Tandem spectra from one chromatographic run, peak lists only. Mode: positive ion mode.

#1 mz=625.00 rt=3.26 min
91.055 14
114.064 20
115.055 43
120.080 22
127.051 29
140.050 15
149.025 15
152.066 15
160.074 16
167.063 26
168.069 21
169.077 100
170.081 18
177.098 23
184.074 21
215.114 40
280.191 18
363.162 15
387.223 15
389.174 17
425.143 37
439.182 14

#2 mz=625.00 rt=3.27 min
91.055 11
114.065 15
115.055 41
120.080 20
127.052 19
149.024 12
160.074 13
167.065 14
168.070 20
169.077 100
170.081 14
177.098 22
184.074 13
191.167 12
207.067 11
215.115 33
280.191 17
363.163 12
387.224 12
389.174 14
425.143 45
439.184 13

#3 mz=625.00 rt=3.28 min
91.054 10
114.064 15
115.054 39
120.080 18
127.053 12
128.064 9
149.024 12
160.073 13
168.070 19
169.077 100
170.081 14
175.118 9
177.098 19
207.066 10
215.114 30
280.191 15
363.162 10
387.223 12
389.175 12
393.246 16
425.142 45
439.184 12

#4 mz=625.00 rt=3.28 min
91.055 11
114.064 18
115.055 41
120.080 19
149.024 14
160.073 18
166.087 12
168.070 17
169.077 100
170.080 15
177.099 28
191.167 12
207.067 12
215.114 36
224.093 12
280.190 17
363.163 13
387.224 19
389.176 13
393.247 33
425.143 38
439.182 14

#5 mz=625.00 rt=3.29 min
114.065 29
115.055 49
120.081 35
128.065 19
130.063 21
149.024 23
160.073 30
166.087 20
168.069 19
169.077 100
177.098 48
191.167 21
207.068 20
215.114 54
224.094 20
280.191 27
363.164 21
387.224 43
389.176 20
393.247 61
425.142 34
439.182 22

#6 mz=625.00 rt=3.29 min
91.054 26
114.065 50
115.055 56
120.080 64
149.024 40
160.073 50
166.086 32
168.072 27
169.077 91
177.098 82
191.166 33
207.067 38
215.114 100
224.093 31
256.096 36
280.191 50
363.164 39
387.223 79
389.176 38
393.247 83
425.144 31
439.183 41

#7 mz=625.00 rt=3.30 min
91.055 32
112.112 27
114.065 53
115.054 38
120.080 59
128.064 29
136.075 26
149.024 41
160.072 48
166.085 29
169.076 48
177.098 73
191.167 41
207.066 34
215.114 100
256.097 43
280.191 61
363.163 41
387.223 66
389.176 40
393.246 48
439.183 45

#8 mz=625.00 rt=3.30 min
91.054 29
112.112 26
114.065 50
115.055 27
120.081 56
128.065 25
130.064 22
149.024 40
160.073 39
169.077 31
177.098 61
191.167 42
207.066 32
215.115 100
256.097 29
280.191 65
349.183 23
363.164 39
387.223 46
389.176 32
439.183 40
540.244 32

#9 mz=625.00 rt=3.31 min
91.054 25
112.112 24
114.065 57
115.054 25
120.081 57
149.024 42
152.064 20
156.079 22
160.073 36
167.077 20
169.077 20
177.099 55
191.167 51
207.067 36
215.114 100
280.191 75
349.183 34
363.163 36
387.223 35
389.177 26
439.183 44
540.243 32

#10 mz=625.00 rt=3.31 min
91.054 19
112.112 21
114.065 54
115.055 22
120.080 46
130.065 19
136.074 20
149.024 36
152.064 19
156.080 20
160.073 30
177.098 47
191.167 43
207.067 36
215.115 100
280.191 62
349.183 40
363.163 27
387.223 30
389.176 21
439.183 41
540.245 20

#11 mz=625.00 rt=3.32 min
91.055 18
96.055 19
112.112 19
114.065 50
115.054 18
120.080 50
130.063 20
136.076 22
149.024 34
156.077 19
160.073 26
167.076 15
177.099 45
191.167 39
207.067 35
215.114 100
280.190 55
349.183 44
363.162 22
387.223 29
439.183 45
461.200 22

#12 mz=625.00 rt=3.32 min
91.055 14
96.055 17
112.113 17
114.066 49
115.055 17
117.059 15
120.081 54
130.064 20
136.077 17
149.024 35
152.060 15
160.072 24
177.098 40
191.167 29
207.067 33
215.114 100
280.191 41
349.183 58
363.163 20
387.224 29
439.183 46
461.200 17

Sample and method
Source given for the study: cover crops
Run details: material: root exudate; setting: hydroponic; method: UPLC T3 column, positive mode, Q-TOF DIA
Study: CoverCrop RootExudates LCMS/MS DIA
MassIVE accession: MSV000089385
